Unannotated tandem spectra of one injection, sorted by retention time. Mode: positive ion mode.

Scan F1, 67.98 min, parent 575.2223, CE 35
large (over 30%): m/z 547.3193	557.3443
medium (10 to 30%): m/z 464.3264	519.4341	539.2942	556.7352	558.4413
small (up to 10%): m/z 429.3938	457.2051	529.2991

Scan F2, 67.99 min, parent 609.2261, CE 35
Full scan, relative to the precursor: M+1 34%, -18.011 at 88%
large (over 30%): m/z 591.3240
medium (10 to 30%): m/z 563.3567	573.3624	581.2264
small (up to 10%): m/z 463.3059	480.2836	528.3077	556.2399	574.3190	592.2292

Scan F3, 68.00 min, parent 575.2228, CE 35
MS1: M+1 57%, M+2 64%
large (over 30%): m/z 547.3256	557.2902
medium (10 to 30%): m/z 429.1313	464.3176	519.3261	529.2698	539.3930	558.3721
small (up to 10%): m/z 446.1755	447.2483

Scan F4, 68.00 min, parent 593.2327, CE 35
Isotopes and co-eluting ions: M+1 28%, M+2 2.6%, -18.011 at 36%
large (over 30%): m/z 561.5320	575.3480
medium (10 to 30%): m/z 447.2688	448.2303	482.2717	530.2846	557.2985	558.3410	562.5815	576.4112

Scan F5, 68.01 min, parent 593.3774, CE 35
large (over 30%): m/z 560.4788	561.5181
medium (10 to 30%): m/z 575.3040
small (up to 10%): m/z 345.4028	447.2101	482.2743	530.2614	557.2761	558.3307	576.4277

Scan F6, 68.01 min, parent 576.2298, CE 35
large (over 30%): m/z 401.3251	547.2884	548.2878	557.3051	558.2869
medium (10 to 30%): m/z 405.2958	431.3288	477.2917	530.3159	539.3334

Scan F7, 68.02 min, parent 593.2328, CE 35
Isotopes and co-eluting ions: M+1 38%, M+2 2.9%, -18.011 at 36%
large (over 30%): m/z 561.4925	575.3452	576.3413
medium (10 to 30%): m/z 447.2888	482.3090	530.2750	557.3030	558.2585	562.5939	565.3083

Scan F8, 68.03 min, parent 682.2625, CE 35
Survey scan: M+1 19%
large (over 30%): m/z 509.5092	534.3403	663.4539	664.4492
medium (10 to 30%): m/z 408.3626	535.1116	573.7712	594.5275	625.1341	637.7451

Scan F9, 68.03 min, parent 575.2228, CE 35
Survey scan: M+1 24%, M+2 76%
large (over 30%): m/z 547.2785	557.2809
medium (10 to 30%): m/z 429.1454	464.3116	519.3912	529.1988	539.3165	558.2474
small (up to 10%): m/z 457.2638	540.4089

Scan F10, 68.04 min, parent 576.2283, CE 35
large (over 30%): m/z 401.3907	547.3073	548.4130	557.3017	558.3174
medium (10 to 30%): m/z 405.3542	431.2538	477.2601	539.2744	540.3450

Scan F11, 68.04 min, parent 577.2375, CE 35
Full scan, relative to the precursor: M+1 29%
large (over 30%): m/z 449.2756	543.3468	560.3668	561.3774
medium (10 to 30%): m/z 371.3044	431.2719	515.3981	532.3807	542.3246	544.4011

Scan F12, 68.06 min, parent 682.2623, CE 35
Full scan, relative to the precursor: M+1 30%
large (over 30%): m/z 534.2820	535.3661	552.5164	573.6573	621.4359	663.5499	664.4330
medium (10 to 30%): m/z 301.2244	302.0651	658.9288

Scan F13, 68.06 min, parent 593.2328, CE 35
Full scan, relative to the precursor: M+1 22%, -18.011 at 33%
large (over 30%): m/z 447.2075	482.2883	561.4908	575.3322	576.3023
medium (10 to 30%): m/z 448.2478	530.2442	557.3261	558.3472	562.6196

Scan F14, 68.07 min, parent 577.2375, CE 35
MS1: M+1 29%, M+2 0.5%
large (over 30%): m/z 543.3649	560.3300	561.3008
medium (10 to 30%): m/z 371.1779	431.3271	449.2200	515.3190	525.3104	532.2341	542.3116

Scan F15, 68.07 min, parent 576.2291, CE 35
large (over 30%): m/z 401.2543	547.3119	548.3906	557.2984	558.3005
medium (10 to 30%): m/z 405.3259	429.3896	431.1958	477.1817	539.2909

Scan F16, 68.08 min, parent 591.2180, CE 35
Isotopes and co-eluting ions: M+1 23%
large (over 30%): m/z 403.1276	445.2984	573.3298
medium (10 to 30%): m/z 292.1438	421.0947	528.3622	547.4500	556.4088	572.6205	574.3315

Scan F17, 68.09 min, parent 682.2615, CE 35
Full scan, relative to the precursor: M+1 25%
large (over 30%): m/z 534.2986	663.9414
medium (10 to 30%): m/z 301.1541	302.0536	390.1082	535.5139	607.5456	608.7784	637.9107	672.4752

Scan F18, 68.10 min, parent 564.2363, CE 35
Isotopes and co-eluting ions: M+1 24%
large (over 30%): m/z 520.3766
medium (10 to 30%): m/z 489.2067
small (up to 10%): m/z 320.3074	366.3383	417.3848	423.3207	445.4150	502.4437	545.3870	546.3832

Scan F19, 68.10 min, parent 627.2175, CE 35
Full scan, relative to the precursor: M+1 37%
large (over 30%): m/z 581.3550	593.3364	609.3524
medium (10 to 30%): m/z 443.2936	461.1638	536.3105	563.4599	564.4389	592.2816	608.3357

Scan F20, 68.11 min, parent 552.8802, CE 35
large (over 30%): m/z 405.3416	478.9814	518.3353	534.4044	535.3848
medium (10 to 30%): m/z 404.4134	449.9697	477.4153	516.1533	517.6047

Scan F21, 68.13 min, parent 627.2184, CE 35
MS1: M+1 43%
large (over 30%): m/z 443.3439	488.6830	536.4321	564.2396	581.2960	593.3624	608.5966	609.3381
medium (10 to 30%): m/z 567.2084	592.3087

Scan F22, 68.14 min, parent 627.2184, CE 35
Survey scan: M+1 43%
large (over 30%): m/z 443.2098	461.0853	488.5125	564.2856	581.3494	582.3448	593.3845	594.4581	609.2961	610.4742

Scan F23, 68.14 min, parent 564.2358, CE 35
large (over 30%): m/z 520.4599
medium (10 to 30%): m/z 489.1940	546.3896
small (up to 10%): m/z 342.3751	417.3859	423.3842	445.3276	502.4464	519.8542	545.4727

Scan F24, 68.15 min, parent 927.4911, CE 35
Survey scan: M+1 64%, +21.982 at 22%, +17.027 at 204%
large (over 30%): m/z 566.3516	679.1078	715.3774	819.5633	829.2169	833.5788	853.5864	882.7766	909.1888	909.8918

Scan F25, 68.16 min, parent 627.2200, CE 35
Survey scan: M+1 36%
large (over 30%): m/z 443.2158	461.1456	488.9507	581.3023	593.3257	609.3182
medium (10 to 30%): m/z 488.2193	536.3800	564.3874	567.2302

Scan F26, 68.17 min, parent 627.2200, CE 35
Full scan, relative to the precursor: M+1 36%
large (over 30%): m/z 443.2527	461.0792	488.8459	581.2880	593.3046	609.2927
medium (10 to 30%): m/z 444.1575	488.0370	564.3772	610.2526

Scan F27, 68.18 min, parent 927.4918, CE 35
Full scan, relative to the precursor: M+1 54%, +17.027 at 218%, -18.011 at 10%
large (over 30%): m/z 377.3320	439.5131	787.2455	816.5283	830.1301	887.5432	904.9152	908.4000	909.7156	910.6365

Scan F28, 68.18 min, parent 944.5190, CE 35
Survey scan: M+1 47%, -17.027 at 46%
large (over 30%): m/z 858.5536	895.8367	907.8050	913.6078	926.5125	927.5004
medium (10 to 30%): m/z 601.4403	739.5122	856.2751	901.7560

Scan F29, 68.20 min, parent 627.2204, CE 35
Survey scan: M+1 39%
large (over 30%): m/z 443.2288	461.1292	488.6885	581.3448	593.3110	609.3284
medium (10 to 30%): m/z 444.3146	460.5251	594.4709	610.2617

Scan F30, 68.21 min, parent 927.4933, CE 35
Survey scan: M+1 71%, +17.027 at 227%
large (over 30%): m/z 376.3167	564.5544	620.0346	695.3187	773.0500	779.6988	890.5944	908.3392	909.3901	910.1624

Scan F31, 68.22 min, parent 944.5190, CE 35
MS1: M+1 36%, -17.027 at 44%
large (over 30%): m/z 494.6027	516.3008	764.9191	782.7105	815.6782	816.4422	849.7441	909.4578	926.5195	927.9415

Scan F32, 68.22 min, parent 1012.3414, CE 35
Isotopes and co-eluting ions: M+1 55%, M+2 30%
large (over 30%): m/z 883.3685
medium (10 to 30%): m/z 550.3098	566.3163	607.3418	641.2797	736.3319	808.3616	865.3656	937.4089	994.3575

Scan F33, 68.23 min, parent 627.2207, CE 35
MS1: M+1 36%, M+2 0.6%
large (over 30%): m/z 443.3332	444.3068	461.4173	462.1879	488.6551	489.6810	610.3342
medium (10 to 30%): m/z 445.2756	594.6776	611.4075

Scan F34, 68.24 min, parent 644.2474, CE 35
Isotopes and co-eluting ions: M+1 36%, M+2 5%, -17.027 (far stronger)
large (over 30%): m/z 626.4462
medium (10 to 30%): m/z 515.2479	552.7476	562.8322	583.2887	611.2249	625.5009	627.4120	628.3454	634.5283

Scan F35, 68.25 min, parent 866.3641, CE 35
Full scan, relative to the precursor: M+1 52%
large (over 30%): m/z 737.3303
medium (10 to 30%): m/z 559.4689
small (up to 10%): m/z 362.1239	645.4871	662.3071	690.5365	719.4365	791.3056	847.3174	848.4448

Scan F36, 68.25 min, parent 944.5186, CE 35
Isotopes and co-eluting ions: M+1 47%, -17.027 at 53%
large (over 30%): m/z 439.6571	792.3600	815.6579	824.6929	885.6762	927.4603
medium (10 to 30%): m/z 667.3082	798.0350	816.6386	926.4029

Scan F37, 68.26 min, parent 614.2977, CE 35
large (over 30%): m/z 564.4351	568.0073	581.4886	595.7226	596.4477
medium (10 to 30%): m/z 452.2371	455.2832	529.0866	580.7484	582.5627

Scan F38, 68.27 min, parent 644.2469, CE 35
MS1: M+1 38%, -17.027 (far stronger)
large (over 30%): m/z 234.7862	569.5201	599.8745	625.6719	626.5501
medium (10 to 30%): m/z 483.0611	503.9822	509.9622	515.4844	523.6115

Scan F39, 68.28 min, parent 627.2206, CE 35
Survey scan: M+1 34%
large (over 30%): m/z 443.3795	444.3004	462.1453	489.6765
medium (10 to 30%): m/z 461.0536	488.5144	592.4760	596.4559	610.3746	611.3381

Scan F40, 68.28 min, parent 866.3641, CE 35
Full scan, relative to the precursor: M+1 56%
large (over 30%): m/z 737.3649
medium (10 to 30%): m/z 559.4496	848.4346
small (up to 10%): m/z 287.1433	361.9890	690.5170	772.3641	773.4509	791.4623	847.2181

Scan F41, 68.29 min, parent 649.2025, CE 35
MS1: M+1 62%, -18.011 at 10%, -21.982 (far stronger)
large (over 30%): m/z 529.2214
medium (10 to 30%): m/z 391.1556	631.4048
small (up to 10%): m/z 359.2537	360.2357	519.3101	520.3183	530.1970	630.3914	634.3185

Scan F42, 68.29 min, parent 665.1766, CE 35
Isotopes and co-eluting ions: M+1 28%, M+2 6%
large (over 30%): m/z 499.0256	535.3687	628.3123	646.4307	647.4171
medium (10 to 30%): m/z 493.3258	527.2123	528.8635	545.0109	589.2272

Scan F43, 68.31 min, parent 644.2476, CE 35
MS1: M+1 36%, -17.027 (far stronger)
large (over 30%): m/z 515.3022	562.0129	598.4045	625.7668	626.5630
medium (10 to 30%): m/z 488.2823	552.2255	611.6371	613.4963	627.5418

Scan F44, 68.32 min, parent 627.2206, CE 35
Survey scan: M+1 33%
large (over 30%): m/z 444.3103	462.1578	488.6964	489.7375
medium (10 to 30%): m/z 443.3751	445.4034	461.0289	610.2329	611.2617
small (up to 10%): m/z 593.3875

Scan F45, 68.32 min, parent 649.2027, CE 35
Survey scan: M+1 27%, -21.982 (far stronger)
large (over 30%): m/z 529.2378
medium (10 to 30%): m/z 391.1252
small (up to 10%): m/z 392.2076	519.3101	520.5746	530.3491	589.6015	630.4139	631.2806	634.3727

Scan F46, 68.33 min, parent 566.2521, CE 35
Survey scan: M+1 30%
large (over 30%): m/z 306.1439	419.3761	547.7925	548.4825
medium (10 to 30%): m/z 271.1132	324.1666	401.4020	404.2822	437.2268	556.6246

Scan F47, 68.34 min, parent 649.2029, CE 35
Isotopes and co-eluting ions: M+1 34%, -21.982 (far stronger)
large (over 30%): m/z 529.3426
medium (10 to 30%): m/z 391.2157
small (up to 10%): m/z 359.2023	519.2601	520.3030	530.2779	559.2955	578.9930	630.2892	631.3192

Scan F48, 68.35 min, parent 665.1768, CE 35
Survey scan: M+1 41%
large (over 30%): m/z 335.2100	407.0821	519.3095	535.5482	544.9399	546.1843	599.6197	637.1233	646.5020	647.4643

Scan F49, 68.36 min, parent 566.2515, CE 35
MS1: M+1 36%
large (over 30%): m/z 306.1440	419.2751	547.8976	548.5086
medium (10 to 30%): m/z 271.1592	324.0418	401.3665	473.3035	491.3924	556.5406

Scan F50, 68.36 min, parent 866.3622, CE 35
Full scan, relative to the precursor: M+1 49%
large (over 30%): m/z 737.4131
medium (10 to 30%): m/z 559.3793	847.4228	848.4123
small (up to 10%): m/z 287.2121	662.4177	690.5038	719.3967	772.1893	791.4571

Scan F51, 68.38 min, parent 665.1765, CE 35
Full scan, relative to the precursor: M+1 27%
large (over 30%): m/z 406.9388	545.1739	559.7817	600.5438	605.3693	632.4473	646.2311	647.3184	655.4367
medium (10 to 30%): m/z 335.1923

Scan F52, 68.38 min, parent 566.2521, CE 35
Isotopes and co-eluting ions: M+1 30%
large (over 30%): m/z 306.1904	401.2783	548.4553
medium (10 to 30%): m/z 324.2451	404.1687	419.2397	437.1479	473.2732	547.6787	556.6669

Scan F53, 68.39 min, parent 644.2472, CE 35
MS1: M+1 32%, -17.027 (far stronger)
large (over 30%): m/z 282.8578	515.3012	609.0106	626.3365	627.6509
medium (10 to 30%): m/z 310.1791	428.4225	602.2375	613.7814	635.4901

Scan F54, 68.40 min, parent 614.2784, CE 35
large (over 30%): m/z 417.3473	467.3505	485.2844	493.3628	581.4177	582.3466	595.4768	596.4289	597.4131
medium (10 to 30%): m/z 577.3062

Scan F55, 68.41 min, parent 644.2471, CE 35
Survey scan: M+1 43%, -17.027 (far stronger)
large (over 30%): m/z 499.0909	506.5977	570.7401	581.2789	626.5524	627.4564
medium (10 to 30%): m/z 308.2253	484.3083	609.5060	636.6091

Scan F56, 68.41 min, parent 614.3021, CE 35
large (over 30%): m/z 417.2916	581.4851	582.3214	595.2346	596.3282
medium (10 to 30%): m/z 483.3744	533.6763	538.9820	564.3673	597.1632

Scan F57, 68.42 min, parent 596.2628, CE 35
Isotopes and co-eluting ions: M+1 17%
large (over 30%): m/z 521.3373	564.2156	578.3307
medium (10 to 30%): m/z 229.2074	454.1335	475.3510	503.3685	534.4258	577.4026
small (up to 10%): m/z 467.3178

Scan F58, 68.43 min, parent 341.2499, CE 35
large (over 30%): m/z 323.2727
small (up to 10%): m/z 109.1468	120.9442	135.0311	149.1740	245.3094	247.2499	297.1266	299.2867	305.2367

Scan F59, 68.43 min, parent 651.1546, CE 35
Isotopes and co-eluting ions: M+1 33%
large (over 30%): m/z 271.0561	519.1956
medium (10 to 30%): m/z 530.3459
small (up to 10%): m/z 184.1228	392.1594	529.2318	531.3589	565.1368	632.3929	633.4169

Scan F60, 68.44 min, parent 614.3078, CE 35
large (over 30%): m/z 399.3289	417.3184	421.1850	540.7833	564.2976	581.4009	582.3533	595.6296	596.3746
medium (10 to 30%): m/z 453.3854

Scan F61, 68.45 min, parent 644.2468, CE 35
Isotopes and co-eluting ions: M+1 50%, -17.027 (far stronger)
large (over 30%): m/z 627.0298
medium (10 to 30%): m/z 423.4291	482.9887	515.3961	551.3018	599.2628	600.3757	601.6226	635.9238
small (up to 10%): m/z 581.4826

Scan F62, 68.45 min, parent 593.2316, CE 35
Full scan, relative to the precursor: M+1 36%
large (over 30%): m/z 560.5330	575.3447
medium (10 to 30%): m/z 446.2919	447.2501	482.4474	530.3381	548.3624	557.2520	561.5009	574.4528

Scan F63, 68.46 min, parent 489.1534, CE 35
large (over 30%): m/z 470.6717
medium (10 to 30%): m/z 184.1156	401.3307	423.6717	443.2965	444.7148	447.7451	451.9414	471.5086	479.7527

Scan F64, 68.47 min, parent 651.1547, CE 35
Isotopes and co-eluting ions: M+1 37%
large (over 30%): m/z 271.1849	519.1178
medium (10 to 30%): m/z 530.3359
small (up to 10%): m/z 184.0282	392.0618	529.2313	531.4097	565.0648	632.4643	633.4285

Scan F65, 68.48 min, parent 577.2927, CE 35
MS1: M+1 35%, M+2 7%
large (over 30%): m/z 359.3207	448.1501	559.2567
medium (10 to 30%): m/z 209.0633	217.1655	560.4163
small (up to 10%): m/z 249.0388	256.1767	310.1731	542.3564

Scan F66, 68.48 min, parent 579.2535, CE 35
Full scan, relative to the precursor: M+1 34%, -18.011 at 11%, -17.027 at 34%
large (over 30%): m/z 360.2578	433.2448	449.2497	561.5709	562.3455
medium (10 to 30%): m/z 300.0167	385.2940	450.3083	534.3683	560.4390

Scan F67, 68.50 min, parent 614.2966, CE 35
large (over 30%): m/z 417.2910	581.3247	582.4088	595.4376	596.3263	597.2526
medium (10 to 30%): m/z 467.4209	533.5630	540.6868	605.2995

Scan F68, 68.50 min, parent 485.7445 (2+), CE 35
large (over 30%): m/z 476.7841	823.4366
medium (10 to 30%): m/z 403.3041	467.2018	468.0798	841.4741
small (up to 10%): m/z 308.1810	442.5315	663.3965	695.1261

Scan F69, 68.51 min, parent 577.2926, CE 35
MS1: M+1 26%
large (over 30%): m/z 359.2244	448.3967
medium (10 to 30%): m/z 209.1129	217.1685	256.0786	559.3637	560.4868
small (up to 10%): m/z 169.0280	221.0563	385.4061

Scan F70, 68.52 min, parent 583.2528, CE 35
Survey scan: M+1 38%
large (over 30%): m/z 297.1535
medium (10 to 30%): m/z 299.1751	564.4498	565.4125
small (up to 10%): m/z 237.1568	269.1466	509.3853	538.3387	539.4260	566.4153

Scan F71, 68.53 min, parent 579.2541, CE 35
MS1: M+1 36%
large (over 30%): m/z 385.2002	433.3343	562.3663
medium (10 to 30%): m/z 300.1593	359.3628	360.2357	411.2636	449.3105	450.2806	561.4618

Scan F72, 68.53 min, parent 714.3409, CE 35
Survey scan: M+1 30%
large (over 30%): m/z 308.1658
medium (10 to 30%): m/z 403.3090	407.4344	567.4117	585.3272	696.4149
small (up to 10%): m/z 584.7048	639.3054	668.0773	695.6027

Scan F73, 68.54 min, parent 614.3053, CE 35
large (over 30%): m/z 417.2983	581.4814	595.2955	596.4385
medium (10 to 30%): m/z 399.2377	416.6577	454.2932	533.4278	554.6896	605.5305

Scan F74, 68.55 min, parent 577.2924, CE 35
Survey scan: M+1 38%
large (over 30%): m/z 359.2249	448.1906
medium (10 to 30%): m/z 208.9976	217.1204	249.1467	256.1245	559.2890	560.3881
small (up to 10%): m/z 235.1897	296.1666

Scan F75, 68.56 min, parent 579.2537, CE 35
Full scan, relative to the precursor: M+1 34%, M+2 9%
large (over 30%): m/z 385.1527	433.3168	449.3007	561.4046	562.3530
medium (10 to 30%): m/z 300.1161	359.2280	360.2122	411.2440	450.2972

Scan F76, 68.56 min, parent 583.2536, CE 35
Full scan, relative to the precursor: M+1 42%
large (over 30%): m/z 297.1863
medium (10 to 30%): m/z 299.3184	565.3917
small (up to 10%): m/z 209.0195	269.2064	523.4629	538.4962	539.3124	564.3400	566.3956

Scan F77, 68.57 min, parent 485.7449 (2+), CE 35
large (over 30%): m/z 476.8034	823.4622
medium (10 to 30%): m/z 308.2289	467.1592
small (up to 10%): m/z 403.3228	467.7806	468.4135	645.4814	663.3881	695.3842

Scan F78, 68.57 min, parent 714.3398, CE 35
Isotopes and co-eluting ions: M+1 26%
large (over 30%): m/z 308.0961
medium (10 to 30%): m/z 403.2834	407.4153	567.4106	585.1575	696.3716
small (up to 10%): m/z 233.0691	482.0192	639.4285	695.4536

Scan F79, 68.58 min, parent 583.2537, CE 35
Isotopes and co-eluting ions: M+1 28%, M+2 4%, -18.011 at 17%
large (over 30%): m/z 297.1679
medium (10 to 30%): m/z 565.3928
small (up to 10%): m/z 209.1675	269.2322	299.2428	510.2850	538.4045	539.4288	564.3940	566.3945

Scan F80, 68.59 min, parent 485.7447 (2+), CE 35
large (over 30%): m/z 476.7518	823.4233
medium (10 to 30%): m/z 403.3851	467.4365	663.4127	841.4525
small (up to 10%): m/z 308.1483	313.3057	425.3968	468.4111

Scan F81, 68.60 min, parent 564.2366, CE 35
large (over 30%): m/z 417.2863	489.3863	520.3367	546.3939
small (up to 10%): m/z 435.4175	445.2941	461.2167	488.4926	502.3828	545.6755

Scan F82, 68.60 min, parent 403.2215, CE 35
large (over 30%): m/z 211.1529	375.2922	385.4256	386.3877
medium (10 to 30%): m/z 225.0869	274.2679	357.2637	358.3157	368.2915
small (up to 10%): m/z 234.0898

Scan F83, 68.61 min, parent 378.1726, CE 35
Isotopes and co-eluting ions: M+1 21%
large (over 30%): m/z 207.9922	308.2658	350.2842	359.2982	360.2843
medium (10 to 30%): m/z 282.2394	291.2687	332.2195
small (up to 10%): m/z 304.3274	322.0339

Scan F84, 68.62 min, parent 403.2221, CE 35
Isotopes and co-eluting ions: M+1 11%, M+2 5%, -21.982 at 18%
large (over 30%): m/z 274.1320	375.3152	385.2270	386.2553
medium (10 to 30%): m/z 211.0735	225.0700	234.1309	357.1731	368.3737
small (up to 10%): m/z 358.3248

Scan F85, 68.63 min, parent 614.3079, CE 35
large (over 30%): m/z 417.3039	581.6061	582.6141	595.3418	596.4669
medium (10 to 30%): m/z 399.3222	467.3240	564.3842	591.8473	597.4932

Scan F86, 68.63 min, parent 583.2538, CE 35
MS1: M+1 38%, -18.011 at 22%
large (over 30%): m/z 297.1722
medium (10 to 30%): m/z 298.2272	299.2294	565.3952
small (up to 10%): m/z 209.1648	237.1726	269.1733	539.4373	540.4695	566.3920

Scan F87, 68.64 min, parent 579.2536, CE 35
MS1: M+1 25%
large (over 30%): m/z 433.3088	562.3582
medium (10 to 30%): m/z 300.1425	385.2151	411.1835	450.3057	519.2961	534.3269	561.5657	563.3871

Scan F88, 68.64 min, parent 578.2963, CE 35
large (over 30%): m/z 359.2256	448.2554
medium (10 to 30%): m/z 209.0127	217.0565	256.0416	360.2852	449.2817	559.2983	560.3340	561.4803

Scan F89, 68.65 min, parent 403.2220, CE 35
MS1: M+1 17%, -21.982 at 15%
large (over 30%): m/z 375.3668	385.3330	386.2782
medium (10 to 30%): m/z 211.1299	225.1395	274.2714	368.3085
small (up to 10%): m/z 340.3956	357.3187	358.3006

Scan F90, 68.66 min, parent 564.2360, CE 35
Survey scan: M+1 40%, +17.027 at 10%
large (over 30%): m/z 271.0806	417.2695	489.3096	520.3397	521.3345	546.3565	547.3372
medium (10 to 30%): m/z 418.3838	433.2214	490.3631

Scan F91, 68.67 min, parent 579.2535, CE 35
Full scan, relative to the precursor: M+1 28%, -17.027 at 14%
large (over 30%): m/z 385.1874	433.3049	562.2989
medium (10 to 30%): m/z 300.0997	411.1934	434.3550	450.3139	519.3770	561.5327	563.2985

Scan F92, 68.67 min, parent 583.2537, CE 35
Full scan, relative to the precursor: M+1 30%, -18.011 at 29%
large (over 30%): m/z 297.1748
medium (10 to 30%): m/z 298.2064	299.2092	565.4123	566.3826
small (up to 10%): m/z 209.0564	237.2059	253.1728	269.1691	539.3971

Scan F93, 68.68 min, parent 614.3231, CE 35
large (over 30%): m/z 417.1076	595.3565	596.3026
medium (10 to 30%): m/z 402.3778	467.3052	563.5523	564.4776	581.4719	582.2085	597.3528

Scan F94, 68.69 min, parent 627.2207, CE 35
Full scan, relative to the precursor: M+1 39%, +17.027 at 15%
large (over 30%): m/z 443.3134	461.2172	487.9341	488.8854	567.1835	609.4072
medium (10 to 30%): m/z 479.6722	595.4283	598.4811	608.3183

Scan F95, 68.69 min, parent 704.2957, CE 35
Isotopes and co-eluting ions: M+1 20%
large (over 30%): m/z 501.4867	519.3853	686.2624
medium (10 to 30%): m/z 325.2211	412.2966
small (up to 10%): m/z 227.2017	261.1243	362.3616	599.3008	668.3298

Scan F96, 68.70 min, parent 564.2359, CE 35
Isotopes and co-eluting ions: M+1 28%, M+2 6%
large (over 30%): m/z 271.1757	417.2860	489.2383	520.3609	521.3363	546.3243	547.3354
medium (10 to 30%): m/z 418.3181	433.2118	490.3299

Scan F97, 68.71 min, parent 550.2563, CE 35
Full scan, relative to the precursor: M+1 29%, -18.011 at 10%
large (over 30%): m/z 277.2573	403.3113
medium (10 to 30%): m/z 274.0943	421.1382	475.2914	532.3693
small (up to 10%): m/z 199.1617	308.1783	531.5320	541.0786

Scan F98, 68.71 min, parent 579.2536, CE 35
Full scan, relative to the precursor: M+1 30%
large (over 30%): m/z 433.2830	561.5336	562.3732
medium (10 to 30%): m/z 300.1116	385.2050	411.2871	434.3770	450.3477	534.4006	563.4293

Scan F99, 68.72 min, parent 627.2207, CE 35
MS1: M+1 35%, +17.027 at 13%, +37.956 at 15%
large (over 30%): m/z 443.3213	461.0225	479.4105	488.2473	488.9664	598.4352	608.4157	609.4334	617.8199
medium (10 to 30%): m/z 561.9714

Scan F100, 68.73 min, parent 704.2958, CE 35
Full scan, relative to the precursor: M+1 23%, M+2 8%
large (over 30%): m/z 501.3192	519.4260	686.2287
medium (10 to 30%): m/z 227.0979	325.1974	412.2706
small (up to 10%): m/z 361.3127	362.3608	375.4586	599.1249

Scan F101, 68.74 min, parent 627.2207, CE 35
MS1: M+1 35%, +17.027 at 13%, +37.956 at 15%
large (over 30%): m/z 443.2520	460.8369	488.7740	583.1712	595.2766	596.2971	609.3572	610.5189
medium (10 to 30%): m/z 563.7943	611.6208

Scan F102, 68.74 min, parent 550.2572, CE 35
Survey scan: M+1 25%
large (over 30%): m/z 274.1076	277.1536	403.2562
medium (10 to 30%): m/z 421.1123	475.3357	532.4030
small (up to 10%): m/z 199.1091	308.0944	531.6280	533.4843

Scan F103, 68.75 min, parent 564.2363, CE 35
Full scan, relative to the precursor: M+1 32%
large (over 30%): m/z 271.0977	417.2917	489.2647	520.3368	521.3492	546.3243	547.3156
medium (10 to 30%): m/z 418.2562	433.2209	490.3475

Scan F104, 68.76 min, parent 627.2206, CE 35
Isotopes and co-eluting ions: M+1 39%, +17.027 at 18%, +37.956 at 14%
large (over 30%): m/z 460.8601	488.7684	571.4633	581.3677	582.5519	595.5039	598.4607	608.4000	609.4640
medium (10 to 30%): m/z 594.1109

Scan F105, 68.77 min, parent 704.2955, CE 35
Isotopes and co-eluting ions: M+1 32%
large (over 30%): m/z 501.3583	519.4227	686.3605
medium (10 to 30%): m/z 325.2184	412.2133
small (up to 10%): m/z 227.1536	361.4044	362.4140	599.3351	685.6544

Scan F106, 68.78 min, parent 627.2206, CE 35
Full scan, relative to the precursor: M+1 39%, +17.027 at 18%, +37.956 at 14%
large (over 30%): m/z 322.9371	443.3117	444.2861	460.9158	564.2858	609.2646	610.3341	610.9656
medium (10 to 30%): m/z 489.1602	581.1972

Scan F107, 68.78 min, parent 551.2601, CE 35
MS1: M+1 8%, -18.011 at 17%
large (over 30%): m/z 274.1525	277.1936	403.2849	421.0845
medium (10 to 30%): m/z 278.2649	404.3254	475.3511
small (up to 10%): m/z 275.0624	476.3278	532.3304

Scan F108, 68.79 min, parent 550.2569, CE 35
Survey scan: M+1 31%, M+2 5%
large (over 30%): m/z 274.0632	277.1577	403.2689
medium (10 to 30%): m/z 278.2493	404.2744	421.0461	475.2826
small (up to 10%): m/z 275.1476	422.1414	533.4044

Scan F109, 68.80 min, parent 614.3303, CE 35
large (over 30%): m/z 417.2703	581.3940	595.2677	596.2919
medium (10 to 30%): m/z 435.0151	467.1282	533.5480	553.5057	577.5274	582.4645

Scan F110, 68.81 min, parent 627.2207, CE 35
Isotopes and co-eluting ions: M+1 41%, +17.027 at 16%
large (over 30%): m/z 443.2468	453.4414	460.9709	498.1020	562.8118	592.4263	593.4439	609.3760	610.1021	618.9484

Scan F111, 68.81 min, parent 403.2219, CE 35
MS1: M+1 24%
large (over 30%): m/z 211.0109	274.1633	385.4144	386.2926	387.2843
medium (10 to 30%): m/z 275.1997	358.2829	368.2657	375.2927	376.4085

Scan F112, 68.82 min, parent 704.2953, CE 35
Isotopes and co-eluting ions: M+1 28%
large (over 30%): m/z 501.3676	519.4108	686.2558	687.3061
medium (10 to 30%): m/z 325.1849	361.8207	412.3111	502.3445	520.4831
small (up to 10%): m/z 227.1688

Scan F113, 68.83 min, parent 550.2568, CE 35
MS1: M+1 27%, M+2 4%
large (over 30%): m/z 274.0921	277.1820	403.3036
medium (10 to 30%): m/z 404.3596	421.0597	475.3021
small (up to 10%): m/z 199.0882	278.2776	308.1290	532.3311

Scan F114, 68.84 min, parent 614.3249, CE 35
large (over 30%): m/z 595.2104	596.4254
medium (10 to 30%): m/z 417.3815	433.2855	533.2305	564.5025	567.7664	569.3391	570.4052	581.4483

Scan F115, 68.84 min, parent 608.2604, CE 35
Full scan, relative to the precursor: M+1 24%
large (over 30%): m/z 461.4136	548.4068
medium (10 to 30%): m/z 275.2945	401.2521	419.3516	460.2527	473.4066	533.2442
small (up to 10%): m/z 316.2904	404.3292

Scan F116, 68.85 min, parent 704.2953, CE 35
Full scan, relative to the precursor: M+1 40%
large (over 30%): m/z 412.2659	501.4030	519.3797	686.2721	687.3039
medium (10 to 30%): m/z 227.1213	325.3113	361.4207	502.4505	520.4378

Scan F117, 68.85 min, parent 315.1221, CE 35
large (over 30%): m/z 296.3149	297.1668
medium (10 to 30%): m/z 121.0201	283.1552	287.3326
small (up to 10%): m/z 259.2051	270.1852	271.1672	298.1975	306.0231

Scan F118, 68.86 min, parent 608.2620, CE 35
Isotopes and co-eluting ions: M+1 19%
large (over 30%): m/z 461.3805	548.3458
medium (10 to 30%): m/z 401.3274	404.1718	419.2164	460.4340	473.3820
small (up to 10%): m/z 274.1565	316.3270	533.2876

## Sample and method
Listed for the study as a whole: Petroselinum crispum, blank sample
MS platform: LTQ-FT (Thermo Fisher Scientific)
This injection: treatment: cultivation shelf grown; tissue: root; organism: Petroselinum crispum; cultivar: Paramount
Title: LC-MS analysis of parsley
Accession: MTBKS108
